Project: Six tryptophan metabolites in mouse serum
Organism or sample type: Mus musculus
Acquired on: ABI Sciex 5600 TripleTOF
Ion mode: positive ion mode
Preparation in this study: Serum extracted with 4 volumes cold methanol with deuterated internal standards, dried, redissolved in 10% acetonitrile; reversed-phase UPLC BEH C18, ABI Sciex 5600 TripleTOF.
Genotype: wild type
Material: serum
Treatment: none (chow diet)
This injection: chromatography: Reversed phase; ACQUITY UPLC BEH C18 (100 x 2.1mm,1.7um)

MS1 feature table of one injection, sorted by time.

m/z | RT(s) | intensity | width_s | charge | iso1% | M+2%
811.5966 | 914 | 3.9e3 | 10 | - | - | -
247.2407 | 914 | 2.3e3 | 13 | - | - | -
792.7040 | 914 | 2.2e3 | 44 | - | - | -
867.6480 | 914 | 1.9e3 | 10 | - | - | -
842.3922 | 914 | 1.9e3 | 18 | - | - | -
650.4095 | 914 | 1.7e3 | 21 | - | - | -
789.6673 | 914 | 1.4e3 | 13 | - | - | -
838.6323 | 914 | 1.3e3 | 36 | - | - | -
536.3683 | 917 | 7.9e3 | 10 | - | - | -
732.5504 | 917 | 6.9e3 | 70 | 1 | 52 | -
792.5857 | 917 | 3.2e3 | 36 | - | - | -
866.5778 | 917 | 2.7e3 | 18 | - | - | -
339.1803 | 917 | 2.3e3 | 26 | - | - | -
848.5487 | 917 | 1.9e3 | 18 | - | - | -
423.2491 | 917 | 1.9e3 | 26 | - | - | -
788.5319 | 917 | 1.9e3 | 28 | - | - | -
819.5985 | 917 | 1.6e3 | 21 | - | - | -
823.5720 | 917 | 1.5e3 | 10 | - | - | -
792.5689 | 920 | 3.4e3 | 23 | - | - | -
817.5770 | 920 | 1.9e3 | 28 | - | - | -
800.0332 | 920 | 1.9e3 | 47 | - | - | -
797.5249 | 920 | 1.6e3 | 21 | - | - | -
793.0478 | 920 | 1.4e3 | 44 | - | - | -
844.5327 | 922 | 3.0e3 | 16 | - | - | -
750.5371 | 922 | 2.3e3 | 23 | - | - | -
771.5666 | 922 | 1.6e3 | 28 | - | - | -
850.5881 | 922 | 1.5e3 | 34 | 1 | 80 | -
760.5729 | 925 | 1.7e5 | 65 | - | - | -
814.6911 | 925 | 2.6e3 | 13 | - | - | -
822.5923 | 925 | 2.5e3 | 31 | - | - | -
805.0485 | 925 | 1.7e3 | 31 | - | - | -
822.5545 | 927 | 3.0e3 | 13 | - | - | -
663.4456 | 927 | 2.7e3 | 16 | - | - | -
811.5859 | 927 | 1.9e3 | 16 | - | - | -
902.5329 | 927 | 1.7e3 | 13 | - | - | -
719.5648 | 927 | 1.7e3 | 23 | - | - | -
524.3690 | 930 | 3.2e5 | 10 | 1 | 36 | 4
546.3502 | 930 | 2.2e4 | 10 | 1 | 33 | -
669.4256 | 930 | 4.0e3 | 13 | - | - | -
531.0128 | 930 | 2.3e3 | 10 | - | - | -
818.5589 | 930 | 1.8e3 | 13 | - | - | -
812.6014 | 930 | 1.4e3 | 26 | - | - | -
790.6765 | 932 | 2.6e3 | 96 | - | - | -
846.5374 | 932 | 2.0e3 | 16 | - | - | -
622.4093 | 932 | 1.4e3 | 23 | - | - | -
781.0554 | 932 | 1.4e3 | 18 | - | - | -
840.2768 | 935 | 5.5e3 | 26 | - | - | -
749.5249 | 935 | 1.6e3 | 28 | - | - | -
811.5283 | 935 | 1.5e3 | 18 | - | - | -
754.5340 | 935 | 1.5e3 | 23 | - | - | -
719.5781 | 935 | 1.5e3 | 18 | - | - | -
407.7462 | 938 | 2.6e3 | 34 | 2 | 74 | -
792.5553 | 938 | 2.4e3 | 13 | - | - | -
782.0557 | 938 | 2.3e3 | 18 | - | - | -
793.5614 | 938 | 2.1e3 | 26 | 2 | 61 | -
800.0279 | 938 | 1.8e3 | 16 | 1 | 69 | -
504.3392 | 938 | 1.4e3 | 18 | - | - | -
478.3277 | 940 | 4.8e3 | 31 | - | - | -
764.5206 | 940 | 3.6e3 | 67 | - | - | -
798.5286 | 940 | 2.6e3 | 47 | 2 | 71 | -
778.0502 | 940 | 1.9e3 | 18 | - | - | -
791.6804 | 940 | 1.8e3 | 28 | - | - | -
420.7477 | 940 | 1.8e3 | 23 | - | - | -
802.0469 | 940 | 1.7e3 | 8 | - | - | -
310.3095 | 940 | 1.6e3 | 13 | - | - | -
796.5261 | 940 | 1.4e3 | 16 | - | - | -
786.5872 | 943 | 1.3e4 | 70 | - | - | -
802.5320 | 943 | 5.4e3 | 47 | - | - | -
810.5201 | 943 | 1.7e3 | 36 | - | - | -
804.5471 | 945 | 1.7e4 | 49 | - | - | -
865.5223 | 945 | 3.1e3 | 10 | - | - | -
867.6426 | 945 | 2.2e3 | 21 | - | - | -
799.5265 | 945 | 2.2e3 | 10 | - | - | -
863.4060 | 945 | 2.1e3 | 36 | - | - | -
429.3156 | 945 | 1.8e3 | 21 | - | - | -
793.5875 | 945 | 1.5e3 | 16 | - | - | -
716.5183 | 945 | 1.4e3 | 18 | - | - | -
841.3401 | 948 | 2.9e3 | 31 | - | - | -
660.4387 | 948 | 1.4e3 | 13 | - | - | -
524.3684 | 953 | 1.9e6 | 10 | 1 | 55 | 5
546.3507 | 953 | 7.0e4 | 10 | 1 | 29 | 8
482.3219 | 953 | 2.9e4 | 10 | 1 | 28 | -
522.7091 | 953 | 1.2e4 | 10 | - | - | -
552.3297 | 953 | 1.2e4 | 10 | 2 | 67 | -
531.0119 | 953 | 9.7e3 | 10 | - | - | -
532.0262 | 953 | 6.3e3 | 10 | - | - | -
290.6483 | 953 | 5.0e3 | 10 | 2 | 38 | -
506.3599 | 953 | 3.5e3 | 16 | - | - | -
291.6473 | 953 | 3.0e3 | 10 | - | - | -
669.4288 | 953 | 2.4e3 | 18 | - | - | -
682.4310 | 953 | 1.7e3 | 16 | - | - | -
858.6026 | 953 | 1.5e3 | 31 | - | - | -
592.6611 | 956 | 6.3e3 | 13 | - | - | -
311.1613 | 956 | 4.0e3 | 10 | 2 | 30 | -
292.1462 | 956 | 3.0e3 | 8 | - | - | -
593.7250 | 956 | 2.5e3 | 10 | - | - | -
772.5358 | 956 | 2.2e3 | 36 | - | - | -
554.3275 | 956 | 1.8e3 | 10 | - | - | -
787.5913 | 958 | 4.5e3 | 83 | - | - | -
812.5339 | 958 | 3.5e3 | 21 | - | - | -
670.4279 | 958 | 3.0e3 | 16 | - | - | -
798.5556 | 958 | 2.7e3 | 21 | - | - | -
774.5541 | 958 | 2.2e3 | 26 | - | - | -
343.2845 | 958 | 2.2e3 | 36 | 2 | 37 | -
762.5795 | 958 | 1.8e3 | 60 | - | - | -
813.0483 | 958 | 1.4e3 | 23 | - | - | -
732.5508 | 961 | 3.9e3 | 49 | - | - | -
419.7462 | 961 | 2.6e3 | 47 | 2 | 48 | -
800.5533 | 961 | 1.7e3 | 21 | - | - | -
789.5438 | 961 | 1.6e3 | 23 | - | - | -
759.5701 | 964 | 2.7e5 | 18 | - | - | -
792.7007 | 964 | 1.8e3 | 47 | - | - | -
785.5841 | 966 | 5.2e4 | 88 | - | - | -
748.5272 | 966 | 3.1e3 | 26 | - | - | -
504.3426 | 966 | 1.4e3 | 70 | - | - | -
799.0264 | 966 | 1.3e3 | 26 | - | - | -
303.2315 | 969 | 1.5e4 | 10 | - | - | -
748.5225 | 969 | 2.8e3 | 98 | - | - | -
361.1628 | 969 | 1.4e3 | 10 | - | - | -
550.3840 | 971 | 4.1e4 | 10 | 1 | 34 | 6
572.3659 | 971 | 4.3e3 | 10 | - | - | -
792.5476 | 971 | 1.5e3 | 62 | 2 | 73 | -
420.7493 | 974 | 1.9e3 | 21 | - | - | -
783.5688 | 976 | 2.4e5 | 28 | - | - | -
784.5797 | 979 | 2.5e5 | 54 | - | - | -
818.5841 | 979 | 2.8e3 | 52 | - | - | -
793.5787 | 979 | 2.6e3 | 28 | - | - | -
794.0525 | 979 | 2.3e3 | 23 | - | - | -
398.3397 | 979 | 1.6e3 | 122 | - | - | -
799.5337 | 979 | 1.5e3 | 39 | 1 | 66 | -
786.5217 | 979 | 1.5e3 | 23 | - | - | -
782.5658 | 982 | 2.7e5 | 73 | - | - | -
279.2315 | 982 | 5.0e4 | 10 | 1 | 21 | -
804.5481 | 982 | 3.6e4 | 80 | 1 | 49 | -
802.5328 | 982 | 7.5e3 | 52 | 1 | 56 | -
335.1507 | 982 | 3.9e3 | 10 | - | - | -
865.5255 | 982 | 3.2e3 | 23 | - | - | -
846.5473 | 982 | 2.7e3 | 16 | - | - | -
261.2202 | 982 | 1.5e3 | 10 | - | - | -
814.5533 | 982 | 1.4e3 | 49 | 1 | 48 | -
466.3266 | 984 | 4.3e3 | 8 | - | - | -
787.6637 | 984 | 2.0e3 | 83 | - | - | -
793.5904 | 984 | 1.7e3 | 21 | - | - | -
867.6415 | 984 | 1.5e3 | 47 | - | - | -
858.5914 | 984 | 1.5e3 | 31 | - | - | -
855.5760 | 984 | 1.4e3 | 16 | - | - | -
283.2628 | 987 | 1.8e3 | 16 | - | - | -
410.7604 | 987 | 1.6e3 | 73 | - | - | -
510.3895 | 989 | 1.5e4 | 8 | 1 | 27 | -
468.3430 | 989 | 4.8e3 | 10 | 1 | 29 | -
770.5655 | 992 | 2.9e3 | 129 | - | - | -
383.3657 | 992 | 1.9e3 | 57 | - | - | -
650.4351 | 995 | 1.4e4 | 10 | 1 | 33 | -
538.3847 | 995 | 4.2e3 | 16 | 1 | 44 | -
672.4190 | 995 | 2.5e3 | 10 | - | - | -
355.2833 | 997 | 2.4e4 | 10 | 1 | 23 | 4
377.2646 | 997 | 8.8e3 | 10 | 1 | 27 | -
337.2731 | 997 | 6.3e3 | 10 | - | - | -
263.2361 | 997 | 6.0e3 | 10 | - | - | -
429.3713 | 997 | 2.9e3 | 67 | - | - | -
705.5865 | 997 | 2.0e3 | 67 | 1 | 70 | -
795.5686 | 1002 | 1.5e3 | 57 | - | - | -
819.5840 | 1002 | 1.5e3 | 34 | - | - | -
367.1889 | 1005 | 5.2e3 | 10 | - | - | -
822.5522 | 1005 | 1.8e3 | 23 | - | - | -
866.5802 | 1005 | 1.6e3 | 60 | - | - | -
791.6216 | 1005 | 1.6e3 | 80 | - | - | -
848.5531 | 1005 | 1.5e3 | 60 | - | - | -
772.5560 | 1005 | 1.4e3 | 41 | - | - | -
487.3581 | 1008 | 1.9e3 | 21 | - | - | -
746.5574 | 1013 | 1.5e3 | 31 | - | - | -
336.3256 | 1015 | 1.9e3 | 21 | - | - | -
816.5831 | 1015 | 1.4e3 | 16 | - | - | -
538.3842 | 1018 | 4.9e4 | 10 | 1 | 36 | 5
560.3655 | 1018 | 4.8e3 | 8 | - | - | -
443.3322 | 1018 | 4.5e3 | 21 | 1 | 29 | -
399.3075 | 1018 | 2.5e3 | 21 | 1 | 37 | -
771.5699 | 1018 | 1.5e3 | 75 | - | - | -
814.6276 | 1021 | 5.8e3 | 140 | - | - | -
767.5727 | 1021 | 2.3e3 | 31 | - | - | -
359.3132 | 1021 | 1.4e3 | 23 | 1 | 36 | -
256.2627 | 1023 | 2.3e3 | 10 | - | - | -
731.6022 | 1023 | 1.5e3 | 78 | - | - | -
329.2468 | 1028 | 8.5e4 | 10 | 1 | 32 | 3
831.5664 | 1028 | 8.4e3 | 93 | - | - | -
744.5495 | 1028 | 6.4e3 | 88 | 1 | 51 | -
311.2362 | 1028 | 4.8e3 | 10 | - | - | -
385.1660 | 1028 | 4.6e3 | 10 | - | - | -
387.1618 | 1028 | 2.2e3 | 10 | - | - | -
794.5733 | 1028 | 2.0e3 | 52 | - | - | -
305.2466 | 1028 | 1.5e3 | 10 | - | - | -
373.2120 | 1028 | 1.4e3 | 10 | - | - | -
754.5349 | 1031 | 2.3e3 | 67 | - | - | -
796.5740 | 1031 | 1.6e3 | 21 | - | - | -
813.5396 | 1031 | 1.4e3 | 21 | 1 | 49 | -
822.5742 | 1033 | 1.5e3 | 21 | - | - | -
338.3408 | 1036 | 3.4e4 | 26 | 1 | 22 | 2
255.2316 | 1036 | 1.5e4 | 10 | 1 | 17 | 2
237.2209 | 1036 | 9.8e3 | 10 | 1 | 17 | -
352.1773 | 1036 | 3.5e3 | 13 | 1 | 23 | 38
